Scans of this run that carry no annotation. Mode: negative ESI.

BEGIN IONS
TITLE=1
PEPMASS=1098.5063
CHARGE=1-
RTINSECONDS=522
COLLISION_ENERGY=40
112.9861 33
138.0969 22
300.9417 44
301.0008 100
END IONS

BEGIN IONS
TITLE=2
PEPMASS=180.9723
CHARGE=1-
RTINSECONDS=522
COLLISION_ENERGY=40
112.9845 100
END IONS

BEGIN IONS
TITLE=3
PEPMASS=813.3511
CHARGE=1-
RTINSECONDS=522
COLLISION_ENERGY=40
279.2372 16
300.9844 100
535.9841 14
608.4807 13
710.3688 30
END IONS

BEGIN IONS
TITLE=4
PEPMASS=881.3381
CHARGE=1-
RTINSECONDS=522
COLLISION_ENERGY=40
108.9381 13
109.9740 13
231.9663 13
267.9737 13
300.9737 100
301.0179 48
327.1234 14
570.5649 15
713.7134 28
713.8467 27
END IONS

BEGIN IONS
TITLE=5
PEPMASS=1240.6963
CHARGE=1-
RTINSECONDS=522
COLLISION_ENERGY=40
277.2193 25
300.9935 100
364.7546 18
502.2927 23
535.2348 18
710.8514 21
710.9720 23
755.3202 17
1156.2355 19
END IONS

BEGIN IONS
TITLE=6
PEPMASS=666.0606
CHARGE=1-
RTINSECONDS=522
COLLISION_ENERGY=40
184.0415 27
217.8887 14
300.9924 100
324.1900 15
337.0137 16
364.9091 14
575.7639 16
666.0587 91
END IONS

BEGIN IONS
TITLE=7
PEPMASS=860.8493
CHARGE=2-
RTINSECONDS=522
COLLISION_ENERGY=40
180.9714 14
214.6783 68
214.7048 100
225.1429 13
300.9698 24
301.0055 30
566.7059 16
634.8550 14
980.7826 15
END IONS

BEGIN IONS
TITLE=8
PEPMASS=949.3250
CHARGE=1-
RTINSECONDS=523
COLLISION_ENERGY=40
300.9716 100
301.0273 41
324.7513 27
477.8178 33
END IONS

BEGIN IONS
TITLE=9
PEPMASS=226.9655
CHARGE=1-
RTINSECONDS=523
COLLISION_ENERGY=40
86.9934 8
92.9951 6
102.9884 10
114.9877 19
130.9827 76
140.9957 4
142.9917 13
158.9777 100
163.0000 9
178.9936 11
181.0728 7
187.0011 5
206.9900 12
207.0091 5
END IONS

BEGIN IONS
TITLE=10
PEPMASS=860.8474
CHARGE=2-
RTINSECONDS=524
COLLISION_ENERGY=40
236.4257 16
300.9772 100
301.0190 29
314.8404 15
548.8732 19
710.1098 22
710.2341 34
END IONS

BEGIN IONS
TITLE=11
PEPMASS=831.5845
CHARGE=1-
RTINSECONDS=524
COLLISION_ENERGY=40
300.9882 100
521.4484 14
710.1381 25
710.2556 15
END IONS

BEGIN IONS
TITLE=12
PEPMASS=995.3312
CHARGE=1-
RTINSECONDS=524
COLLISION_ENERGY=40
155.1037 22
257.3180 25
300.9673 45
301.0089 100
710.2777 36
END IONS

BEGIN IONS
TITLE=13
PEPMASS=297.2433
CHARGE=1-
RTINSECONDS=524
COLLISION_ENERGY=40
92.9274 1
102.9568 2
104.9871 1
132.9814 2
149.0104 4
160.9776 4
183.0130 2
228.9930 3
248.9993 2
253.2569 3
256.9587 2
256.9879 5
276.9943 4
297.2437 100
END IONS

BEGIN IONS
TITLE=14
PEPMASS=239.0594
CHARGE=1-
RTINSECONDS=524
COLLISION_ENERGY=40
74.9896 7
91.0215 6
102.9557 56
112.9854 4
149.0101 3
190.9940 5
218.9895 4
223.0281 100
END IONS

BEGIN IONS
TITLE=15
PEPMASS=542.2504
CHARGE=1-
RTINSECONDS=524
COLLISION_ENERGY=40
78.9533 10
78.9587 49
152.9951 100
155.1891 5
192.9892 6
213.8488 92
262.0133 7
300.9893 28
542.2502 84
END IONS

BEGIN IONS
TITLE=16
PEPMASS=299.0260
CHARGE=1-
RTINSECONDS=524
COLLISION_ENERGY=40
79.9567 9
94.9247 8
149.0097 9
150.9882 34
190.9939 13
208.9775 9
216.1475 23
216.1822 9
218.9890 12
238.9939 13
259.0033 9
266.9648 29
278.9912 22
282.9954 100
END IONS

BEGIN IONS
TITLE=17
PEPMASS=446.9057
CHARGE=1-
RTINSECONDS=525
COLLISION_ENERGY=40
118.9665 5
146.9602 46
174.9303 3
174.9553 100
216.8984 7
225.0097 4
242.9433 45
310.9321 7
END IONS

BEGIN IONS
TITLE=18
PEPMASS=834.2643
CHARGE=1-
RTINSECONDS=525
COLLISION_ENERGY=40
74.9916 15
219.8755 17
279.2356 27
300.9780 100
460.3028 17
684.9821 19
709.5978 33
END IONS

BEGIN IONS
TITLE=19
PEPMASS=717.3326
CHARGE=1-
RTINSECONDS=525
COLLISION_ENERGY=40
162.0435 22
205.2047 24
233.1158 21
255.2350 32
256.2403 45
275.0882 25
281.2472 100
282.2547 43
299.3694 22
300.9715 80
301.0146 60
310.1366 22
709.7839 45
END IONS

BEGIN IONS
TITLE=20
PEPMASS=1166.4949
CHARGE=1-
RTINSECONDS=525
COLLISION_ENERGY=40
97.0429 29
112.9853 53
159.8963 24
300.9901 100
533.6667 22
915.6011 27
END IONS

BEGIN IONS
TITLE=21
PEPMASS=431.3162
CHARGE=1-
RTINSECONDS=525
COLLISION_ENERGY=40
78.9578 45
96.9685 4
152.9949 100
158.9775 4
431.3159 3
END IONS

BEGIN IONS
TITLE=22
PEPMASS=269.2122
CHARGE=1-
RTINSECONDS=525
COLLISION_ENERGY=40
71.0490 10
83.0498 2
132.9803 1
197.1908 3
200.9986 1
223.2059 2
225.2222 26
228.9881 3
229.0148 1
248.9994 2
251.2017 5
269.2124 100
END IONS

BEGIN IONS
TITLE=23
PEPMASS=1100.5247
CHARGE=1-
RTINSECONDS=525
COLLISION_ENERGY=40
112.9856 56
160.9300 51
175.9047 58
300.9826 100
END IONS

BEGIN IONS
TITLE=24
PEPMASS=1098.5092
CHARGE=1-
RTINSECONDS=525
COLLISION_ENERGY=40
112.9852 12
153.8457 6
213.8416 100
278.9796 5
301.0038 21
357.0639 6
END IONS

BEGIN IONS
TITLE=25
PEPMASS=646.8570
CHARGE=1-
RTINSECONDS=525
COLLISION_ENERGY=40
94.9438 15
175.8734 16
300.9631 31
301.0053 100
410.0000 15
427.3961 14
END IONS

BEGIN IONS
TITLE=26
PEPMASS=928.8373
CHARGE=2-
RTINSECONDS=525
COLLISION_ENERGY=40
172.3944 15
217.0661 14
290.5156 15
300.9669 65
301.0112 100
493.4368 14
712.5490 53
1205.0620 16
1361.9758 17
END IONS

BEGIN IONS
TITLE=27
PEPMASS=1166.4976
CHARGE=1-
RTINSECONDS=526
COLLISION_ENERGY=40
112.9855 26
167.0192 28
248.2502 28
300.9591 44
301.0134 100
696.3694 25
1020.9488 27
END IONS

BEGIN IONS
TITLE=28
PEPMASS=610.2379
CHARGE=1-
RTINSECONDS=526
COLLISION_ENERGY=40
78.9580 32
110.9756 19
152.9947 100
239.2465 16
239.7700 16
300.9652 58
301.0090 94
456.4216 19
542.2493 79
END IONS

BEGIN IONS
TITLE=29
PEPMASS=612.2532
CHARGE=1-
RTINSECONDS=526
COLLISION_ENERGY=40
70.9018 8
279.2332 100
300.9984 49
393.1043 8
406.2843 9
450.4474 10
476.2785 62
544.2704 17
END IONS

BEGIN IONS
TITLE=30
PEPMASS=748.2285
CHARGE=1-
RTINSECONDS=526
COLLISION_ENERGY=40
59.0258 24
74.9568 26
78.9586 43
84.9955 22
208.2203 26
255.2362 68
279.2376 77
281.2515 100
300.9682 92
301.0125 97
401.2957 27
711.2047 58
711.3362 46
END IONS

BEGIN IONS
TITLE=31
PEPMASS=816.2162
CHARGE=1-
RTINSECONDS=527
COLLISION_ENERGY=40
123.1447 11
148.8125 11
213.7898 98
213.8166 100
279.2364 15
289.1116 12
301.0027 54
561.5127 12
741.8099 14
END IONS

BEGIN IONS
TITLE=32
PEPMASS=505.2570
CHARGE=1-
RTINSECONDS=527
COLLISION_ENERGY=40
78.9584 15
79.0845 5
146.9617 12
152.9963 20
164.9285 20
174.9567 14
213.7851 100
232.9166 10
242.9444 7
277.2170 60
300.9880 28
END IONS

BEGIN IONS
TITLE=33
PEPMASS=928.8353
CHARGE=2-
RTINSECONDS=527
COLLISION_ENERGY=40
196.9234 21
238.3439 18
300.9675 37
301.0090 100
304.6687 20
710.3925 52
END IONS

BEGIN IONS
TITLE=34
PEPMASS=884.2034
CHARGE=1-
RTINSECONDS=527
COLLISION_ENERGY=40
95.8981 36
147.1668 35
300.9679 100
301.0199 66
301.0262 58
345.3059 31
432.2648 33
626.9581 34
854.0436 38
END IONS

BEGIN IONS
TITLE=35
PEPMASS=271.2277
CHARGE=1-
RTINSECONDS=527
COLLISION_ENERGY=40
57.0334 5
71.0497 2
84.0214 2
197.1935 2
202.9941 1
204.9909 2
215.2287 7
215.2540 2
225.2221 26
235.2068 5
250.9979 2
253.2174 10
269.2136 3
271.2280 100
END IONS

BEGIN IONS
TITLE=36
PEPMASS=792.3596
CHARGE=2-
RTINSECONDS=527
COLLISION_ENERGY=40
112.9842 36
215.6948 100
300.9903 34
316.9458 11
356.0546 9
388.0705 10
1335.5020 11
END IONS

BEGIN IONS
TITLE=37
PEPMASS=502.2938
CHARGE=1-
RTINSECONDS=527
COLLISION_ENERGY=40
78.9578 18
152.9969 3
168.0444 4
214.9755 13
224.0687 11
242.0842 3
277.1677 3
277.2173 100
502.2941 66
END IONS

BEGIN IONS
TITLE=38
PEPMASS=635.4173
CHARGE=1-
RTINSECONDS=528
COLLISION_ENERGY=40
62.6258 30
103.2704 9
147.9548 10
300.9983 100
END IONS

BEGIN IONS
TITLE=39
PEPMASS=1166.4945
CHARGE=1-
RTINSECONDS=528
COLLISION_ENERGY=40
112.9847 18
157.9235 8
300.9894 100
713.5788 23
END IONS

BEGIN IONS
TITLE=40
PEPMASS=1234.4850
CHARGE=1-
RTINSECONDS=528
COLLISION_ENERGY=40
112.9837 20
130.1393 16
152.0940 17
214.8163 89
214.8425 100
300.9700 34
301.0064 36
351.7054 17
533.0342 15
690.9330 16
END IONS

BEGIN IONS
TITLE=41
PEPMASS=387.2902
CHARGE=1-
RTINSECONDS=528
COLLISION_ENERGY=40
80.9643 3
112.9846 22
114.9888 12
180.9737 3
223.0011 3
239.0277 3
248.9629 3
250.9659 5
282.7067 3
300.9888 20
320.9386 3
326.9872 4
346.9957 3
387.2909 100
END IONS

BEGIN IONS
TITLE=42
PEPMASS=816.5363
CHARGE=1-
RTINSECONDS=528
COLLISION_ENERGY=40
178.9987 27
186.8008 28
279.2376 77
300.9828 100
301.0375 34
508.1100 32
552.9484 28
734.5297 29
END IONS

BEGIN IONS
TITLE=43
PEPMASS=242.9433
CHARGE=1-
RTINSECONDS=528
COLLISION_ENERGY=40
118.9652 16
146.9603 72
160.9763 3
174.9555 100
END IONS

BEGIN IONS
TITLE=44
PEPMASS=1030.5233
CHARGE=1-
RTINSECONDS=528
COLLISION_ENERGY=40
112.9856 22
116.8902 6
126.0931 5
213.9135 8
213.9344 100
248.8234 6
258.8825 6
278.2956 6
300.9824 24
403.2390 6
END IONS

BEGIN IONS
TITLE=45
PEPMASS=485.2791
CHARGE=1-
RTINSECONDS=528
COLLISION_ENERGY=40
53.9191 2
79.9562 5
95.9511 1
96.9589 34
115.1213 2
122.9750 3
213.8916 16
213.9180 7
300.9977 6
329.0694 1
330.7092 1
349.2364 2
424.9828 2
485.2797 100
END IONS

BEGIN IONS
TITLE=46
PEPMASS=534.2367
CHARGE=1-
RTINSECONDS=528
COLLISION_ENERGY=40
51.0346 8
83.9231 12
255.8746 11
279.2332 100
300.9920 64
312.2918 98
463.4576 11
476.2856 32
END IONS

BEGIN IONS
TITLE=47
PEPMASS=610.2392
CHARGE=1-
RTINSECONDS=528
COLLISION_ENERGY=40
78.9584 64
110.9755 30
123.8926 34
152.9969 88
197.0655 34
300.9684 51
301.0078 58
542.2574 100
556.2887 31
605.7458 29
610.2380 30
END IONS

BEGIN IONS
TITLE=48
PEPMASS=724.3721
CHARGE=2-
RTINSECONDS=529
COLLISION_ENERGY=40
112.9841 53
152.9942 14
215.9373 100
248.9614 21
265.2175 31
279.2320 67
280.2362 52
300.9792 30
316.9483 27
397.1362 43
398.1387 48
415.1428 14
416.1459 15
678.3812 28
END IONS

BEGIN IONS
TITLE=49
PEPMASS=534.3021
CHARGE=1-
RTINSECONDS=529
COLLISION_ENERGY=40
78.9582 10
152.9962 9
279.2328 62
296.8801 9
300.9914 35
312.2908 100
336.2416 8
340.9566 11
476.2852 24
END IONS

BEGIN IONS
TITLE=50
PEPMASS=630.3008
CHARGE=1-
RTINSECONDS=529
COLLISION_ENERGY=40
54.1448 6
62.4420 14
70.3278 5
73.8159 5
94.1527 6
106.3481 6
127.5025 6
213.7394 100
301.0002 25
316.8059 6
END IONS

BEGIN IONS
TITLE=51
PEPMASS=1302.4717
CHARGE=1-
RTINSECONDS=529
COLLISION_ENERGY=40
195.2391 16
234.0699 16
300.9333 23
300.9915 100
301.0587 18
301.1064 15
714.0632 15
714.3063 14
END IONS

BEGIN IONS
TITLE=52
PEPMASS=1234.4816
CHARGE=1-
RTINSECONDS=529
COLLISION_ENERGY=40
112.9840 72
140.1040 21
150.9572 25
218.9526 27
300.9792 100
512.9814 33
592.8446 28
784.5649 30
1079.6512 33
END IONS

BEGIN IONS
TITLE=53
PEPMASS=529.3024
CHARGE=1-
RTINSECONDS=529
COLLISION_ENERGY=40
96.9600 28
115.1433 7
216.2646 34
265.0474 8
300.9841 17
529.3055 100
END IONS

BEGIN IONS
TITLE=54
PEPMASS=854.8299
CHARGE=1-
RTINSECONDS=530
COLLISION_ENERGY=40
117.0743 12
215.9053 100
300.9821 34
301.0179 15
365.2335 13
379.6934 13
714.9724 14
END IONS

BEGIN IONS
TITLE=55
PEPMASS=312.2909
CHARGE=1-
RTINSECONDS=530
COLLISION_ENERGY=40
53.0543 4
55.9581 5
118.9660 5
146.9601 26
147.9650 16
174.9555 32
175.9589 47
243.9497 5
267.2354 14
300.9828 33
308.7590 6
312.2955 100
END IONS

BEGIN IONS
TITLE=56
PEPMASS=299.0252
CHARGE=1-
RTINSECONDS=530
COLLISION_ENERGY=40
79.9568 14
94.9247 12
149.0091 12
150.9894 32
216.1446 30
216.1805 13
238.9967 17
250.9950 12
253.2568 28
266.9675 32
278.9904 38
280.2381 15
281.2492 14
282.9954 100
END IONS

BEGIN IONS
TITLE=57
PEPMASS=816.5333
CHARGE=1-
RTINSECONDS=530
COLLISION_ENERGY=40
57.9712 14
222.1421 18
279.2352 38
299.1353 17
300.9854 100
503.5850 16
710.7933 39
END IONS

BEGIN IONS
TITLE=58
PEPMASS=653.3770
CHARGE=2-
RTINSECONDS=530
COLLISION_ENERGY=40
101.0231 11
110.6269 8
111.1596 10
128.5984 9
143.0331 9
173.3503 9
214.7335 93
214.7590 23
255.2332 89
257.1534 19
300.9760 16
397.1352 100
415.1458 25
486.5934 10
END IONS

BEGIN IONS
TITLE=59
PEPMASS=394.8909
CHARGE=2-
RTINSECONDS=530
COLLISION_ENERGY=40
62.3909 8
88.0400 18
102.9476 61
131.0469 9
146.9377 83
190.9282 100
216.2558 20
216.2824 29
258.9199 19
271.0019 8
300.9829 13
326.9924 8
376.2740 9
713.1710 9
END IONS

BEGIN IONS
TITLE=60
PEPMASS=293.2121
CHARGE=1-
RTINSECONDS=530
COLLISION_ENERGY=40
89.0232 96
96.9588 100
157.0108 49
188.9999 8
199.8801 7
218.1266 51
221.1577 8
225.1868 17
237.1976 7
252.9914 15
273.0013 25
END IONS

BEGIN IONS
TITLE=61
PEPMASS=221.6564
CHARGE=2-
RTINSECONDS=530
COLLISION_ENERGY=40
59.0128 15
62.5337 12
62.5371 22
153.3645 14
154.9918 100
173.0028 22
180.9930 16
192.9903 16
200.9984 30
220.1482 16
300.9790 81
301.0215 26
302.2547 12
349.2905 13
END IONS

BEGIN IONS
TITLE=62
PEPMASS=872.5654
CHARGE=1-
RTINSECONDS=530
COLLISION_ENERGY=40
70.9894 24
96.9391 22
268.9167 27
300.9807 100
301.0381 28
345.1142 23
556.1502 26
601.7162 28
858.2263 27
END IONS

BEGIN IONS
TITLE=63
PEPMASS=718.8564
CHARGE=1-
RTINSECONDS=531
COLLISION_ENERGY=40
63.0010 15
300.9633 42
301.0057 100
324.3700 18
369.3463 21
377.1412 19
453.4259 21
547.4711 18
690.9772 22
710.9362 41
END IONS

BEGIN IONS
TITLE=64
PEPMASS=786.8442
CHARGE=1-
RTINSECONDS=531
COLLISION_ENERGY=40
74.9539 35
300.9767 100
301.0142 71
495.5746 35
END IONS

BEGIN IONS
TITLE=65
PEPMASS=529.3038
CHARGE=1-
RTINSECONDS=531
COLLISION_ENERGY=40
79.9570 5
96.9589 33
107.9877 4
215.1223 23
215.1487 14
222.8254 3
279.1790 3
279.2375 11
300.9929 11
325.1882 4
529.3044 100
END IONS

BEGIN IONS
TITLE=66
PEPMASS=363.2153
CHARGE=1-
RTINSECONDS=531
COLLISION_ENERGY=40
59.0127 19
102.9883 6
114.1424 3
114.9877 20
130.9827 44
158.9778 100
159.9813 3
226.9658 43
295.2275 35
300.9859 16
302.9931 9
322.9946 5
343.0008 5
363.2192 13
END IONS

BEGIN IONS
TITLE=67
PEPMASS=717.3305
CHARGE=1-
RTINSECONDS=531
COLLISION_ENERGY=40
255.2358 42
281.2523 68
282.2570 71
300.9874 100
301.0520 23
622.9282 26
END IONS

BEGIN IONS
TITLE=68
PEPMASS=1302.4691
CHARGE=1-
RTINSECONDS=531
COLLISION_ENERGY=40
112.9843 19
214.9959 100
215.0223 32
301.0060 27
646.5256 12
END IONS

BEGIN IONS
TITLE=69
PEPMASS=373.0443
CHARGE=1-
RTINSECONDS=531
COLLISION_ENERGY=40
146.9615 33
168.9341 10
174.9558 41
208.9779 22
225.0081 41
228.9894 10
236.9500 17
269.0028 12
300.9910 51
304.9180 27
332.9900 11
352.9911 14
357.0140 100
373.0492 27
END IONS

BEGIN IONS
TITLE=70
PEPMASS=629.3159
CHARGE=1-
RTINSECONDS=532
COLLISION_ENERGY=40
50.7412 11
62.5471 24
65.8474 9
79.0196 9
117.4703 11
300.9968 100
END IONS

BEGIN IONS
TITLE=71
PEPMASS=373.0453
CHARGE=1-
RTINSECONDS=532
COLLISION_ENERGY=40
110.9755 10
146.9620 30
174.9556 54
208.9748 40
225.0078 53
228.9913 16
236.9503 15
264.9904 14
269.0038 14
301.0008 64
304.9192 34
352.9904 14
357.0142 100
358.9979 11
END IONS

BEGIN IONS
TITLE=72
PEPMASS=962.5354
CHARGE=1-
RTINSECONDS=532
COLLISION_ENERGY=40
112.9844 59
126.1510 13
215.9972 100
216.0225 29
217.8756 13
243.8142 12
264.9405 13
270.7167 14
300.9850 32
480.4958 15
681.2260 13
END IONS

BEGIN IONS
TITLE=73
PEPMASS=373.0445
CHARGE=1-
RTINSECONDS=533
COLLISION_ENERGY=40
146.9612 27
174.9554 43
208.9763 40
225.0069 58
228.9903 16
264.9907 12
282.9973 12
292.9904 8
300.9951 61
304.9177 29
352.9876 8
357.0140 100
358.9979 8
373.0499 32
END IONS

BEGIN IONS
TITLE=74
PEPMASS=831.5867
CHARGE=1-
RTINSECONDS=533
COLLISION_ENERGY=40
159.0634 20
187.0623 22
300.9655 34
301.0078 100
339.6588 22
397.9197 22
415.9488 24
710.8493 35
END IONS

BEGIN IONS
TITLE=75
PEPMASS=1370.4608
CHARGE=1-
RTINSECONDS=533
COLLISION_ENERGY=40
112.9841 25
219.7809 100
221.1864 18
300.9960 37
506.6548 21
512.9647 19
END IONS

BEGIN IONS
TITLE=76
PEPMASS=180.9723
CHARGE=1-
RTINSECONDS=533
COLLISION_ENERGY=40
112.9845 100
END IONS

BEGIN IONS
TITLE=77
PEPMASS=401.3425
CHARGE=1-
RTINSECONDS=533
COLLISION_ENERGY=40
87.9856 3
112.9859 18
159.1539 3
180.9744 4
256.8204 3
300.9800 15
360.9968 3
381.0006 5
401.3434 100
END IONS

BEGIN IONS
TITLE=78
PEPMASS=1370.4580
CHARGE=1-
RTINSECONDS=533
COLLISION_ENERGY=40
133.0506 17
265.3251 15
300.9187 20
300.9828 100
301.0442 26
715.6697 17
715.9040 19
END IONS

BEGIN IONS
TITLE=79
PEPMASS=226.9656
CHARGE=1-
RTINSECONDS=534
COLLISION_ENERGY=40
70.9981 5
86.9935 9
92.9951 5
102.9875 13
114.9874 16
130.9825 84
140.9954 5
142.9930 9
158.9776 100
163.0002 9
178.9941 8
181.0730 6
206.9896 8
210.9757 6
END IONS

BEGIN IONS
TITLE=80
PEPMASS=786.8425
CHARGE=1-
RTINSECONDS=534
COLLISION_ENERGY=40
233.9541 18
300.9899 100
491.1519 18
710.9292 34
END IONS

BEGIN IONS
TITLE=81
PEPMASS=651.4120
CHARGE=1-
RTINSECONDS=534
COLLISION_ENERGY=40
123.9704 26
146.9608 33
174.1867 29
174.9565 67
242.9451 32
249.7559 26
268.2215 33
300.9708 100
301.0145 79
END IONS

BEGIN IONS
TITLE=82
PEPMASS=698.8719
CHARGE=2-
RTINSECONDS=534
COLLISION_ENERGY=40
101.9775 7
112.9844 12
180.1087 7
192.9171 9
215.0036 100
222.9875 8
279.2338 19
300.9920 32
902.2309 9
992.9693 10
1138.9951 8
END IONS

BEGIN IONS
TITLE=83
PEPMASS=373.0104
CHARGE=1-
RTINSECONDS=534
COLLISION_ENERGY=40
146.9619 20
150.9890 10
174.9550 46
208.9756 34
214.9906 27
215.0252 12
225.0073 53
228.9903 12
264.9915 11
282.9995 12
304.9184 24
312.9922 9
357.0146 100
358.9990 17
END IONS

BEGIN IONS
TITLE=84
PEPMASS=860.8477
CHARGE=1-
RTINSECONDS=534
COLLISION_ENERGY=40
68.0705 20
82.9654 22
300.9735 100
301.0161 47
364.7972 22
663.2764 24
710.0811 29
END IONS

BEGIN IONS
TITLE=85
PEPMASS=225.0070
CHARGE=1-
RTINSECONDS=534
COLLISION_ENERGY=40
74.9902 10
89.0232 21
128.9947 3
150.9899 3
157.0108 13
164.9975 3
176.9975 4
179.0567 4
184.9866 3
185.0038 4
204.9921 19
205.0110 4
208.9760 78
225.0094 100
END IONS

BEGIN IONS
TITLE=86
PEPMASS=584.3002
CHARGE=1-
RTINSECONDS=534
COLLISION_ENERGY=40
85.0039 15
146.9622 44
174.9554 100
175.9604 42
242.9456 33
243.9493 31
246.0033 15
300.9854 42
310.9351 18
311.9361 23
312.2897 78
448.3684 17
503.2582 16
521.6137 17
END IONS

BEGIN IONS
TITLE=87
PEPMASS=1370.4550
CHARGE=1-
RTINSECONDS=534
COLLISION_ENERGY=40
112.9842 15
214.2710 100
300.9784 20
301.0139 16
352.3479 8
376.7884 8
603.2774 10
END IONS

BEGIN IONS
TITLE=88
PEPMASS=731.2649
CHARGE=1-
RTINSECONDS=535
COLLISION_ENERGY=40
82.9944 14
119.1495 14
136.0220 14
152.9969 14
216.1478 100
216.1745 50
300.9879 37
313.1939 22
595.2989 15
728.9833 17
END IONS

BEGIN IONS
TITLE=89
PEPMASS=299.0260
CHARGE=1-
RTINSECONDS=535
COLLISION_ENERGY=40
94.9249 7
134.8432 5
149.0108 13
150.9878 33
152.9688 8
169.1605 7
208.9784 10
218.9895 9
238.9951 10
253.2562 9
259.0023 11
266.9633 32
278.9911 26
282.9950 100
END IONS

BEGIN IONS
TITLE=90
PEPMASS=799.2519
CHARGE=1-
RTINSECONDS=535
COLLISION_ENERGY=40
62.4585 19
69.6266 9
99.2713 8
213.4514 100
213.4778 69
300.9689 22
301.0107 24
446.5076 9
END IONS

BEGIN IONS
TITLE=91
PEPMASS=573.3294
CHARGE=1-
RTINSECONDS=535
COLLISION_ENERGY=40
58.0876 5
79.9568 8
96.9590 38
112.9853 6
146.9619 5
164.9283 17
174.9572 18
185.0092 5
232.9163 7
258.2894 6
300.9059 7
300.9735 19
573.3321 100
END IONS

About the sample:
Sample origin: Triticum aestivum
Acquired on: Thermo Q Exactive HF-X Orbitrap
Material: grain
Method: negative polarity, C18
Extract: 80% methanol
Strain: Zhengmai 7698
This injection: chromatography: Reversed phase; Thermo Hypersil GOLD C18 (100 x 2.1mm, 1.9um); cultivar: ZM7698
Data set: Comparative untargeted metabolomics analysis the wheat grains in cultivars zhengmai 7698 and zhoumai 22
